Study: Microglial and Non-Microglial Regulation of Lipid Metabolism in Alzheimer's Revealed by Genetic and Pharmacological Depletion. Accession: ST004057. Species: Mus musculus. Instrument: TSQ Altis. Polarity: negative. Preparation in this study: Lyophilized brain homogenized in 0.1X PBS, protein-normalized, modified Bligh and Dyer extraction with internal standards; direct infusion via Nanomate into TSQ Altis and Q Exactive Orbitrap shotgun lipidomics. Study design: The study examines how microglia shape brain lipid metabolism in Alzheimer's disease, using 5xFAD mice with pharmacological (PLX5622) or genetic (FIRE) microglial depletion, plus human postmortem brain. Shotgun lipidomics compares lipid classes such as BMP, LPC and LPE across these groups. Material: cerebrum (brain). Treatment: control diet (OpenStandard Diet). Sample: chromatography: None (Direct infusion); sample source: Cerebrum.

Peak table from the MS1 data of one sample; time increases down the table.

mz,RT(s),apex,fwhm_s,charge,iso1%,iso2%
892.1,26,3.9e4,9,-,-,-
620.4,26,3.5e4,13,-,-,-
534.4,26,2.9e4,15,-,-,-
606.4,26,2.7e4,14,-,-,-
544.2,26,2.7e4,13,-,-,-
991.7,26,2.6e4,6,-,-,-
983.0,26,2.5e4,9,-,-,-
604.3,26,2.5e4,26,-,-,-
891.0,26,2.5e4,7,-,-,-
647.2,26,2.5e4,9,-,-,-
896.2,26,2.4e4,5,-,-,-
898.0,26,2.2e4,10,-,-,-
927.1,26,2.1e4,8,-,-,-
925.8,26,2.1e4,12,-,-,-
653.8,26,1.2e4,6,-,-,-
936.2,27,3.7e4,9,-,-,-
527.3,27,3.4e4,17,-,-,-
541.4,27,3.1e4,7,-,-,-
641.2,27,3.1e4,8,-,-,-
950.2,27,3.0e4,12,-,-,-
759.7,27,2.9e4,13,-,-,-
899.6,27,2.9e4,8,-,-,-
948.6,27,2.8e4,25,1,79,-
731.1,27,2.4e4,14,-,-,-
909.3,27,2.4e4,8,-,-,-
610.5,27,2.3e4,11,-,-,-
897.5,27,2.3e4,20,-,-,-
512.4,27,2.2e4,16,-,-,-
629.8,27,2.2e4,7,-,-,-
996.1,27,2.0e4,14,-,-,-
958.1,27,2.0e4,17,-,-,-
652.7,27,1.6e4,11,-,-,-
799.6,28,4.5e4,18,-,-,-
942.8,28,4.0e4,9,1,68,-
587.4,28,3.8e4,9,-,-,-
881.5,28,3.7e4,13,-,-,-
884.5,28,3.3e4,21,-,-,-
909.7,28,3.3e4,10,-,-,-
975.8,28,3.0e4,9,-,-,-
944.8,28,2.8e4,22,-,-,-
978.4,28,2.8e4,12,-,-,-
664.7,28,2.5e4,11,-,-,-
822.0,28,2.3e4,14,-,-,-
632.4,28,2.3e4,25,-,-,-
827.9,28,2.2e4,3,-,-,-
993.1,28,2.0e4,19,-,-,-
578.1,28,1.5e4,13,-,-,-
858.5,29,3.3e4,23,-,-,-
596.4,29,3.1e4,23,-,-,-
815.0,29,3.1e4,5,-,-,-
568.9,29,3.0e4,5,-,-,-
906.4,29,2.9e4,16,-,-,-
611.5,29,2.4e4,13,-,-,-
581.0,29,2.2e4,8,-,-,-
690.1,29,2.2e4,5,-,-,-
831.1,29,2.1e4,6,-,-,-
912.4,29,1.9e4,15,-,-,-
757.8,29,1.7e4,11,-,-,-
670.3,29,1.6e4,12,-,-,-
772.6,30,6.9e4,25,-,-,-
600.8,30,5.4e4,12,-,-,-
616.4,30,3.4e4,12,-,-,-
711.5,30,3.3e4,8,-,-,-
651.4,30,3.1e4,16,-,-,-
970.0,30,3.0e4,7,-,-,-
967.9,30,2.6e4,16,-,-,-
706.6,30,2.5e4,12,-,-,-
594.7,30,2.4e4,6,-,-,-
504.4,30,2.3e4,5,-,-,-
522.5,30,2.1e4,14,-,-,-
704.5,31,3.7e4,15,-,-,-
651.1,31,3.2e4,13,-,-,-
912.9,31,2.8e4,11,-,-,-
955.4,31,2.6e4,11,1,91,-
937.5,31,2.5e4,16,-,-,-
896.6,31,2.3e4,15,-,-,-
898.5,31,2.2e4,9,-,-,-
989.1,31,2.2e4,7,-,-,-
995.6,31,2.2e4,13,-,-,-
903.7,31,2.1e4,13,-,-,-
827.3,32,4.4e4,6,-,-,-
857.2,32,4.4e4,7,-,-,-
955.6,32,3.4e4,10,-,-,-
701.7,32,3.4e4,9,-,-,-
981.5,32,3.2e4,12,-,-,-
623.9,32,3.0e4,14,-,-,-
516.2,32,2.8e4,14,-,-,-
959.9,32,1.1e4,4,-,-,-
813.6,33,4.6e4,7,-,-,-
683.7,33,3.2e4,15,-,-,-
681.1,33,3.0e4,8,-,-,-
853.5,33,2.9e4,13,-,-,-
963.6,33,2.8e4,15,-,-,-
900.6,33,2.8e4,10,-,-,-
941.0,33,2.7e4,32,-,-,-
635.4,33,2.6e4,9,-,-,-
533.3,33,2.6e4,18,-,-,-
516.5,33,2.4e4,12,-,-,-
751.6,34,6.7e4,32,-,-,-
815.5,34,4.2e4,11,-,-,-
